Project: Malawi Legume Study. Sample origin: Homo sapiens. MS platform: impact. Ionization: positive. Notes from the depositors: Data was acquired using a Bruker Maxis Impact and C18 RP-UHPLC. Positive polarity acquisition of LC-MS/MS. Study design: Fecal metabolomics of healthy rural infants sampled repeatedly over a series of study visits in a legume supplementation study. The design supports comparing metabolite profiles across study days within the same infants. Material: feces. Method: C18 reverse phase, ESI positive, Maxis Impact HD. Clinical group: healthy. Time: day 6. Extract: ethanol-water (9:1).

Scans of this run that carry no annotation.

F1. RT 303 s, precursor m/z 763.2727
225.1024,3
239.1155,2
240.1224,3
241.1327,5
271.1456,3
287.1398,3
299.1396,97
300.1412,23
301.1476,6
475.1710,100
476.1753,29
477.1727,6
585.2713,3
761.3049,9

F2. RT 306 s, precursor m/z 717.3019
163.1302,6
186.1184,6
299.0902,8
299.1377,100
300.1366,30
325.9418,6
396.0399,6
419.1022,6
431.1822,25
432.1760,8
529.1235,6
544.9919,6
585.2679,11
640.1580,6

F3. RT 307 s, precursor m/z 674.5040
187.0194,36
208.0945,36
253.1336,61
314.1653,36
332.6528,37
337.9191,36
339.1511,35
352.9993,45
353.3960,45
597.3104,35
600.0696,38
627.0034,49
652.3687,35
674.5120,100

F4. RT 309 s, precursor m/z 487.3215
140.0716,11
162.1123,43
168.0997,10
224.9623,9
240.1210,9
248.1024,12
385.4461,9
426.1992,12
444.0536,11
445.0327,10
448.2316,9
477.5198,10
485.2676,10
487.3257,100

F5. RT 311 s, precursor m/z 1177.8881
201.1618,3
215.1800,4
275.2027,3
309.1196,4
357.2780,100
358.2805,34
375.2900,9
376.2935,3
607.2495,5
783.2787,4
784.2968,3
785.5928,44
786.6012,20
787.5994,4

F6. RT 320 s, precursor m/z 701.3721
184.0748,44
246.0674,10
253.9099,9
298.8821,10
306.0103,9
327.0188,11
539.3213,30
540.3230,13
549.1010,10
644.0042,23
655.0067,9
666.4825,10
698.9201,12
701.3715,100

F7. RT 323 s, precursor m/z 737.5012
184.0739,2
200.1010,2
217.1479,2
332.0226,2
357.1306,2
396.4727,2
397.3473,2
408.1351,2
524.3983,3
544.7538,2
572.9177,2
589.8328,2
672.6755,2
737.5021,100

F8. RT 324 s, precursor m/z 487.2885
140.0716,7
162.1126,28
210.9123,8
219.0945,6
234.0455,7
299.1410,13
409.1314,7
416.5125,7
419.0930,7
419.1810,17
427.1716,7
442.1591,11
466.5122,7
487.2844,100

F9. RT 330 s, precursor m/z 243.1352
162.0042,7
165.0864,7
179.0036,9
185.0207,8
185.9868,8
196.9991,11
209.1282,12
217.0742,8
222.1045,14
222.1763,7
223.1569,13
226.1192,9
232.0035,11
243.1353,100

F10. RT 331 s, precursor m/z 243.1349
84.9557,6
85.0997,8
98.9747,6
128.0268,8
151.1301,8
222.0973,10
222.1334,7
224.1141,6
226.1862,6
235.0520,8
243.1366,100

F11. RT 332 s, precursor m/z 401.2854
97.9845,7
116.0656,9
132.9604,8
133.0629,21
175.0140,9
186.1058,7
191.1793,7
212.1970,10
269.0328,12
314.8932,7
357.9778,9
399.2405,10
399.3030,18
401.2826,100

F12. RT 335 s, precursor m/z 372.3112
85.0285,37
112.9156,6
125.0972,6
244.0262,5
265.1923,6
268.2586,7
274.0012,5
276.9457,6
283.2793,6
313.2331,6
348.0388,5
353.2951,9
370.2776,7
372.3132,100

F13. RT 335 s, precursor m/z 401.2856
138.1389,9
151.9811,11
156.9923,7
190.0876,8
215.0246,14
241.2299,10
288.9265,7
292.2000,7
355.0348,10
364.3211,9
367.7470,9
399.3085,28
399.3665,8
401.2877,100

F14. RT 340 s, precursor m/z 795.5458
85.0047,2
88.0149,1
139.1524,1
198.1199,2
289.0747,2
317.0287,2
360.0171,2
384.1245,1
512.2162,2
524.0306,1
538.5173,2
641.2137,3
792.6013,2
795.5440,100

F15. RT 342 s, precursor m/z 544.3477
132.9214,12
176.8961,10
184.0735,100
277.9637,11
313.0489,10
359.0339,11
373.0774,12
381.2081,10
448.5105,10
481.9425,9
484.2528,10
494.0191,11
504.9971,12
513.5160,10

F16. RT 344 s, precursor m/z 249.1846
84.9571,28
143.0307,22
154.9435,23
159.9718,22
174.0856,32
193.0676,42
193.1194,100
194.1231,20
196.0627,35
198.0986,40
209.0655,40
209.0883,35
221.9479,20
224.8351,32

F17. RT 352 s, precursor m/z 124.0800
82.8670,100
84.9523,77
101.9455,73
115.9386,70

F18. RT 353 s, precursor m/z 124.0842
84.9601,10
115.9610,5
124.0857,100

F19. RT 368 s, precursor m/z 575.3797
198.9670,4
313.2728,19
409.4544,4
459.2435,14
513.8155,4
515.2870,5
515.3304,4
516.3254,4
518.3239,13
537.5355,4
542.5328,4
564.2265,4
572.2948,4
575.3740,100

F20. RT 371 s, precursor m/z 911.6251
104.1065,14
184.0726,13
216.9268,5
246.1520,8
315.9618,5
317.0621,5
334.8284,5
459.2443,11
459.9695,6
516.7449,6
518.3257,12
586.3030,6
726.4622,6
911.6248,100

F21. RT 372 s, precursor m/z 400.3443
85.0262,43
144.1036,8
243.1252,5
257.2573,8
276.8148,8
283.2681,13
306.2719,6
338.9752,6
341.2671,6
348.2781,5
366.9890,7
367.2668,7
398.3243,25
400.3447,100

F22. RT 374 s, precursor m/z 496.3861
86.0972,5
104.1062,33
105.1102,3
124.9995,8
166.0618,2
184.0734,100
185.0771,9
258.1127,3
313.2726,5
478.3323,6

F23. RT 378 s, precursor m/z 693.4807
104.1066,8
135.1086,8
204.0889,8
267.2409,8
321.2102,10
346.2541,12
357.2350,8
413.2224,9
468.1984,8
653.3369,8
673.4306,11
691.3157,8
691.3789,8
693.4735,100

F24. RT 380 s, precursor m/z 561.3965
105.1136,5
190.9640,4
198.9724,4
264.2719,4
283.1593,5
300.1279,5
309.1216,4
436.8235,4
451.2875,4
472.0541,4
540.9885,4
557.1682,4
559.5025,4
561.3988,100

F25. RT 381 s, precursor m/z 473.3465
79.0547,8
81.0702,9
84.0804,7
117.0898,11
144.0109,9
175.1335,6
226.9357,7
269.1057,9
340.6544,8
357.2535,6
415.2590,7
430.2226,6
471.2943,7
473.3449,100

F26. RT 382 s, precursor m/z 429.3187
84.9594,6
97.1053,6
127.9665,6
133.0958,7
201.0064,7
243.9667,7
283.0163,6
305.1779,5
309.2767,17
341.2197,5
349.9431,7
427.2842,6
427.3697,18
429.3164,100

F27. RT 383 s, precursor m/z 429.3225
85.0281,21
174.1143,7
251.1698,9
259.0872,11
335.1285,15
339.2911,14
376.1339,8
396.6704,9
404.2655,9
426.3560,15
426.3911,8
427.2133,12
427.3501,22
429.3181,100

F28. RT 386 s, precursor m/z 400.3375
85.0268,51
120.0786,10
121.0808,8
159.0284,8
168.0367,8
199.0746,10
211.1780,9
237.1638,8
265.0448,8
271.1053,8
283.2571,8
339.2246,11
341.9463,8
400.3420,100

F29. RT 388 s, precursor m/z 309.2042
85.1015,7
95.0889,4
121.1071,5
165.1718,8
214.1490,4
221.1532,4
225.9197,4
233.1922,4
237.8786,5
262.0059,5
267.1594,3
277.1574,4
289.1505,7
309.2045,100

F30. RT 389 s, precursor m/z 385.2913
127.0569,8
141.0220,9
146.0738,8
180.9982,8
228.9084,13
247.0745,8
276.7091,9
297.9345,6
322.3158,7
324.3271,6
357.2283,6
375.1481,11
377.7996,8
385.2926,100

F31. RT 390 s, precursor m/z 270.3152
80.9481,100
152.0045,90
207.0704,65
212.0605,55
213.9575,68
253.1408,58
263.9188,52

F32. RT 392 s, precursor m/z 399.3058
85.0272,18
113.1200,4
121.1022,4
124.9998,5
126.0323,5
187.1453,4
285.1236,4
285.1609,5
314.9177,5
378.0002,6
387.6583,5
391.2034,5
392.2134,6
399.3108,100

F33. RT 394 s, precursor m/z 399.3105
85.0293,23
86.0324,6
123.0697,5
133.1021,5
133.9782,5
144.1034,11
199.0730,5
223.0001,6
250.8080,6
253.1595,6
342.2778,6
366.9980,12
375.0034,8
399.3114,100

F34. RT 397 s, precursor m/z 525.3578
116.0688,7
151.1713,7
155.0097,11
242.0386,7
248.1198,9
300.2855,8
341.3069,34
350.3907,9
355.2998,7
421.2769,13
509.0413,7
509.4028,9
522.3450,12
525.3528,100

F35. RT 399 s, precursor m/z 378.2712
85.1013,28
91.0703,23
133.0850,23
161.1338,21
177.1178,19
196.1282,19
294.0207,18
313.2182,20
325.0150,20
359.2194,27
373.1858,20
376.2570,24
376.3136,59
378.2744,100

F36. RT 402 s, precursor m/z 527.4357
88.0366,39
89.0565,28
183.9414,17
184.0709,100
247.1373,17
327.2026,87
327.2955,17
341.3061,82
342.3086,23
422.2825,18
509.3768,20
524.3646,33
525.3549,60
527.4380,37

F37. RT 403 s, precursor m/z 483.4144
104.1055,25
133.0863,25
163.1158,15
184.0806,18
193.1196,15
216.0557,15
239.1435,22
283.1714,100
284.1705,16
297.2503,16
341.3056,64
342.3057,52
464.3066,15
465.3797,26

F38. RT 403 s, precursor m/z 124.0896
123.0866,16
124.0869,100

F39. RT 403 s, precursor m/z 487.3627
127.0731,6
162.1142,4
184.0822,5
198.9749,4
216.0374,4
258.9670,7
301.2721,5
313.2725,13
319.1960,7
344.9440,4
416.8510,5
469.9729,5
485.2779,6
487.3623,100

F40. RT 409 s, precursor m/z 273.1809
83.0852,4
85.0229,5
95.8917,4
99.0680,6
109.0999,4
140.0625,4
213.2104,4
230.1147,5
230.1404,8
230.2226,14
248.2280,7
249.2386,4
271.3173,6
273.1805,100

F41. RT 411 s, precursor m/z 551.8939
75.0440,77
117.0889,88
125.0349,86
174.0928,65
184.0737,100
220.0230,58
281.1706,53
288.9935,98
429.1848,60
506.9041,58
510.9896,77
513.8472,60
549.2944,60
550.3768,72

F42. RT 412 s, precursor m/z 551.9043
88.0392,63
117.0840,63
127.0806,66
147.0370,68
175.1321,68
255.1684,71
333.6957,79
381.2765,71
405.1470,66
481.1500,76
494.3744,89
515.2299,100
531.9942,66
549.8911,71

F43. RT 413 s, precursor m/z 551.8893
95.0447,78
117.0910,81
156.0412,89
176.9832,78
186.1211,89
191.1719,72
215.1437,97
233.1866,72
242.0916,72
302.2122,100
310.3115,83
343.2325,89
429.1248,89
432.9567,72

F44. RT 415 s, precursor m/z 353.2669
100.0703,8
139.1066,8
173.1035,9
183.1485,9
184.0709,12
204.9726,8
256.2737,9
279.1499,10
282.2849,8
313.2941,18
329.7902,9
331.3012,20
351.2717,9
353.2641,100

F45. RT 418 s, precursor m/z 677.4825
96.9678,5
102.0526,6
184.0747,10
185.0794,6
192.0966,6
254.2064,8
301.9435,6
497.1251,10
515.4945,8
536.5012,6
537.4853,6
538.5161,19
539.5251,12
677.4854,100

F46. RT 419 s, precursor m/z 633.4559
151.0637,5
203.0058,5
264.2643,10
285.2462,6
291.0380,6
348.9687,5
451.1968,7
487.2873,6
495.4991,8
529.2081,6
586.2343,6
594.2347,6
629.8358,6
633.4568,100

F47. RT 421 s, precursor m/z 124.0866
123.0589,6
123.0919,14
123.9762,4
124.0372,15
124.0869,100

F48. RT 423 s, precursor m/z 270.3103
82.9447,88
88.0366,100
95.0830,96
117.9483,84
176.1134,84
212.0228,84

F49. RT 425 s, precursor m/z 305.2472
95.0843,19
119.0828,8
121.0984,14
133.1038,10
135.1215,11
139.0729,9
161.0945,10
175.1488,8
191.1807,13
207.1368,9
221.1523,11
269.2298,10
287.2368,10
305.2496,100

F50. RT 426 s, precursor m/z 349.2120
89.0571,12
138.0364,19
194.0022,12
195.0502,21
219.2164,17
289.1922,28
349.2092,100

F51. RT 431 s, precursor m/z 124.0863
115.9586,2
124.0859,100

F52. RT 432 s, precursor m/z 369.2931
95.0811,64
111.0573,55
131.0772,73
147.1111,73
175.8426,64
184.0748,76
191.1227,67
216.0079,58
240.1770,64
281.0912,61
305.1367,100
309.1730,88
310.1798,61
367.1641,64

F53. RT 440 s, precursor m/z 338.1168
80.9480,62
125.0535,62
211.8978,43
249.1621,78
258.9581,62
277.8254,100
288.1099,46
327.9006,43

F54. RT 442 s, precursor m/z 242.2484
84.0797,8
85.1012,15
99.1179,7
100.0734,12
125.0602,11
126.0229,9
149.0894,7
157.0569,9
158.0082,7
177.0161,6
194.0473,9
195.1674,5
242.2515,100

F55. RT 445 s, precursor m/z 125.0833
84.9605,100
119.9549,95

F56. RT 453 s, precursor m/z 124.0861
83.0631,2
124.0871,100

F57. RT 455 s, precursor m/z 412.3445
99.0413,8
110.1017,8
112.0756,9
186.2198,7
194.0131,11
282.2608,8
282.2838,19
308.2939,15
320.2984,20
338.3034,14
371.1945,8
396.3892,9
410.4772,21
412.3468,100

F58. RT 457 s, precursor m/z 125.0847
81.0555,13
84.0575,16
109.0271,11
125.0860,100

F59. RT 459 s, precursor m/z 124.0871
107.0620,2
124.0866,100

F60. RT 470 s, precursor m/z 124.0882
74.9147,2
107.0534,2
115.9024,2
124.0858,100
